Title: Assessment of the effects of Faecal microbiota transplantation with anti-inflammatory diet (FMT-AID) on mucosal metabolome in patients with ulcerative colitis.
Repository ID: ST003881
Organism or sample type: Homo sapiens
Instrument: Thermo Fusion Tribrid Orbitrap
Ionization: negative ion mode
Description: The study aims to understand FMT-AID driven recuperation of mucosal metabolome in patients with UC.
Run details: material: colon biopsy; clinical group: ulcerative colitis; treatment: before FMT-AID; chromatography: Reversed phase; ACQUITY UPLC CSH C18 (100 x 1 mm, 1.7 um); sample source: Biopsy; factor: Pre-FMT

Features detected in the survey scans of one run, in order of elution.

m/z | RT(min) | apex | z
267.0812 | 3.89 | 2.4e4 | -
405.1153 | 3.89 | 1.5e4 | -
98.0246 | 3.89 | 1.4e4 | -
304.1517 | 3.89 | 8.6e3 | -
326.0567 | 3.92 | 9.1e4 | -
403.0486 | 3.92 | 8.7e4 | -
331.1625 | 3.92 | 5.5e4 | 1
365.0505 | 3.92 | 5.0e4 | -
365.0410 | 3.92 | 4.9e4 | -
385.0095 | 3.92 | 3.9e4 | -
468.1109 | 3.92 | 3.4e4 | -
325.0323 | 3.92 | 2.9e4 | -
441.0919 | 3.92 | 2.7e4 | -
313.0792 | 3.92 | 2.7e4 | -
465.0191 | 3.92 | 2.7e4 | -
461.9785 | 3.92 | 2.2e4 | -
479.9836 | 3.92 | 2.2e4 | -
387.0231 | 3.92 | 1.9e4 | -
357.1054 | 3.92 | 1.7e4 | -
471.0360 | 3.92 | 1.7e4 | -
406.9914 | 3.92 | 1.6e4 | -
464.0982 | 3.92 | 1.2e4 | -
352.0513 | 3.92 | 1.1e4 | -
533.0067 | 3.92 | 1.0e4 | -
343.0897 | 3.92 | 1.0e4 | -
480.0302 | 3.92 | 8.8e3 | -
387.0321 | 3.92 | 8.5e3 | -
411.9961 | 3.95 | 1.2e5 | 1
550.1654 | 3.95 | 1.1e5 | -
627.0863 | 3.95 | 1.1e5 | 1
268.0711 | 3.95 | 1.1e5 | -
397.0315 | 3.95 | 1.1e5 | 1
399.1159 | 3.95 | 9.1e4 | -
557.1365 | 3.95 | 6.0e4 | -
313.0395 | 3.95 | 4.7e4 | -
318.0612 | 3.95 | 4.4e4 | -
267.0823 | 3.95 | 4.1e4 | -
572.1474 | 3.95 | 3.9e4 | -
345.0802 | 3.95 | 3.4e4 | -
412.0425 | 3.95 | 3.4e4 | -
596.1710 | 3.95 | 3.1e4 | -
421.0979 | 3.95 | 2.9e4 | -
427.0071 | 3.95 | 2.7e4 | -
283.0817 | 3.95 | 2.4e4 | -
366.9989 | 3.95 | 2.1e4 | -
267.0282 | 3.95 | 1.9e4 | -
380.0521 | 3.95 | 1.6e4 | -
267.0849 | 3.95 | 1.6e4 | -
649.0686 | 3.95 | 1.5e4 | -
415.0043 | 3.95 | 1.5e4 | -
400.0203 | 3.95 | 1.4e4 | -
66.7682 | 3.95 | 1.3e4 | -
380.0611 | 3.95 | 1.3e4 | -
630.1320 | 3.95 | 1.1e4 | -
501.9657 | 3.95 | 7.0e3 | -
199.0224 | 3.98 | 9.4e4 | -
87.0450 | 3.98 | 6.8e4 | -
547.1197 | 3.98 | 6.1e4 | -
214.9875 | 3.98 | 3.7e4 | -
90.9945 | 3.98 | 2.9e4 | -
275.9575 | 3.98 | 2.8e4 | -
414.1268 | 3.98 | 2.8e4 | -
390.0978 | 3.98 | 2.6e4 | -
153.0168 | 3.98 | 2.2e4 | -
418.0595 | 3.98 | 2.0e4 | -
330.1308 | 3.98 | 2.0e4 | -
532.1900 | 3.98 | 1.5e4 | -
317.0450 | 3.98 | 1.4e4 | -
275.1139 | 3.98 | 1.1e4 | -
216.0126 | 3.98 | 9.1e3 | -
327.0293 | 3.98 | 6.9e3 | -
235.0824 | 4.01 | 9.5e4 | -
91.0130 | 4.01 | 4.3e4 | -
221.0045 | 4.01 | 3.2e4 | -
384.0328 | 4.01 | 2.0e4 | -
282.9750 | 4.01 | 1.8e4 | -
154.9750 | 4.01 | 1.4e4 | -
325.9400 | 4.01 | 1.0e4 | -
202.0722 | 4.04 | 2.5e4 | -
444.1375 | 4.04 | 2.1e4 | -
456.5550 | 4.04 | 1.9e4 | -
186.0771 | 4.04 | 1.6e4 | -
414.0435 | 4.04 | 1.5e4 | -
325.8623 | 4.04 | 1.3e4 | -
434.0722 | 4.04 | 1.1e4 | -
215.0925 | 4.04 | 1.1e4 | -
478.1503 | 4.04 | 1.0e4 | -
229.0120 | 4.04 | 8.7e3 | -
629.2140 | 4.04 | 8.3e3 | -
282.1462 | 4.04 | 7.0e3 | -
240.9030 | 4.04 | 6.8e3 | -
447.1193 | 4.07 | 2.2e4 | -
160.0073 | 4.07 | 1.9e4 | -
222.9919 | 4.07 | 1.9e4 | -
309.1193 | 4.07 | 1.7e4 | -
211.0725 | 4.07 | 1.6e4 | -
347.0400 | 4.07 | 1.2e4 | -
400.1111 | 4.07 | 1.1e4 | -
227.8944 | 4.07 | 9.4e3 | -
408.1525 | 4.07 | 9.1e3 | -
142.9289 | 4.07 | 8.2e3 | -
173.1182 | 4.07 | 5.9e3 | -
497.1141 | 4.10 | 5.8e4 | -
213.0438 | 4.10 | 4.2e4 | -
207.0776 | 4.10 | 4.0e4 | -
261.9783 | 4.10 | 3.3e4 | -
190.0509 | 4.10 | 2.4e4 | -
275.0652 | 4.10 | 2.2e4 | -
358.1357 | 4.10 | 2.1e4 | -
189.0405 | 4.10 | 1.2e4 | -
148.9187 | 4.10 | 1.1e4 | -
215.1401 | 4.10 | 1.1e4 | -
390.0823 | 4.10 | 1.0e4 | -
187.0724 | 4.10 | 8.7e3 | -
216.9810 | 4.10 | 8.3e3 | -
465.1741 | 4.10 | 7.2e3 | -
146.9658 | 4.13 | 9.8e4 | -
207.0511 | 4.13 | 6.6e4 | -
173.5381 | 4.13 | 4.7e4 | -
266.0897 | 4.13 | 4.2e4 | -
486.2208 | 4.13 | 3.2e4 | -
475.1320 | 4.13 | 2.3e4 | -
351.0871 | 4.13 | 2.2e4 | -
180.0527 | 4.13 | 2.1e4 | -
369.1305 | 4.13 | 1.9e4 | -
251.1403 | 4.13 | 1.7e4 | -
340.1515 | 4.13 | 1.6e4 | -
331.1166 | 4.13 | 1.6e4 | -
229.8743 | 4.13 | 1.5e4 | -
300.1203 | 4.13 | 1.4e4 | -
319.0669 | 4.13 | 1.3e4 | -
308.1618 | 4.13 | 1.0e4 | -
332.1465 | 4.13 | 1.0e4 | -
322.8869 | 4.13 | 1.0e4 | -
425.9969 | 4.13 | 9.2e3 | -
280.9384 | 4.13 | 8.9e3 | -
151.0226 | 4.13 | 8.6e3 | -
179.0383 | 4.13 | 8.4e3 | -
286.9699 | 4.13 | 7.8e3 | -
226.9661 | 4.13 | 7.7e3 | -
372.9739 | 4.13 | 7.3e3 | -
306.9377 | 4.13 | 6.5e3 | -
90.9938 | 4.16 | 4.5e4 | -
320.0734 | 4.16 | 3.7e4 | -
315.0837 | 4.16 | 3.4e4 | -
295.0937 | 4.16 | 2.1e4 | -
309.1305 | 4.16 | 1.6e4 | -
316.0611 | 4.16 | 1.4e4 | -
332.0738 | 4.16 | 1.2e4 | -
302.1359 | 4.16 | 1.1e4 | -
194.9898 | 4.16 | 8.3e3 | -
146.0457 | 4.16 | 7.1e3 | -
283.9135 | 4.16 | 7.1e3 | -
140.0117 | 4.16 | 6.8e3 | -
303.0836 | 4.19 | 9.0e4 | 1
257.0780 | 4.19 | 6.2e4 | -
293.0549 | 4.19 | 2.7e4 | -
378.9186 | 4.19 | 2.6e4 | -
591.1796 | 4.19 | 2.5e4 | -
194.9243 | 4.19 | 2.1e4 | -
231.0446 | 4.19 | 1.5e4 | -
173.0455 | 4.19 | 1.4e4 | -
154.9748 | 4.19 | 1.2e4 | -
396.0545 | 4.19 | 1.1e4 | -
208.9346 | 4.19 | 9.3e3 | -
137.0355 | 4.19 | 9.1e3 | -
212.9975 | 4.19 | 9.1e3 | -
440.8891 | 4.19 | 8.6e3 | -
328.9039 | 4.19 | 8.2e3 | -
291.8651 | 4.19 | 8.1e3 | -
232.9446 | 4.19 | 7.8e3 | -
421.8838 | 4.19 | 7.3e3 | -
286.9084 | 4.19 | 7.2e3 | -
187.9418 | 4.19 | 6.1e3 | -
328.1152 | 4.22 | 5.0e4 | -
196.9854 | 4.22 | 1.8e4 | -
277.1043 | 4.22 | 1.7e4 | -
222.9848 | 4.22 | 1.6e4 | -
272.9673 | 4.22 | 1.2e4 | -
246.9681 | 4.22 | 1.2e4 | -
104.0206 | 4.22 | 7.6e3 | -
143.9352 | 4.22 | 7.4e3 | -
232.9148 | 4.22 | 7.2e3 | -
114.9339 | 4.25 | 6.4e4 | -
344.0403 | 4.25 | 4.0e4 | -
181.0367 | 4.25 | 3.1e4 | -
343.0801 | 4.25 | 1.8e4 | -
460.1076 | 4.25 | 1.8e4 | -
328.0454 | 4.25 | 1.1e4 | -
174.0020 | 4.25 | 8.9e3 | -
159.1026 | 4.25 | 7.0e3 | -
299.0539 | 4.28 | 4.2e4 | -
251.1137 | 4.28 | 2.1e4 | -
269.0433 | 4.28 | 1.4e4 | -
414.1997 | 4.28 | 1.2e4 | -
608.2690 | 4.28 | 1.1e4 | -
112.0402 | 4.28 | 9.8e3 | -
627.1225 | 4.28 | 9.4e3 | -
497.9921 | 4.28 | 8.8e3 | -
490.9747 | 4.28 | 8.0e3 | -
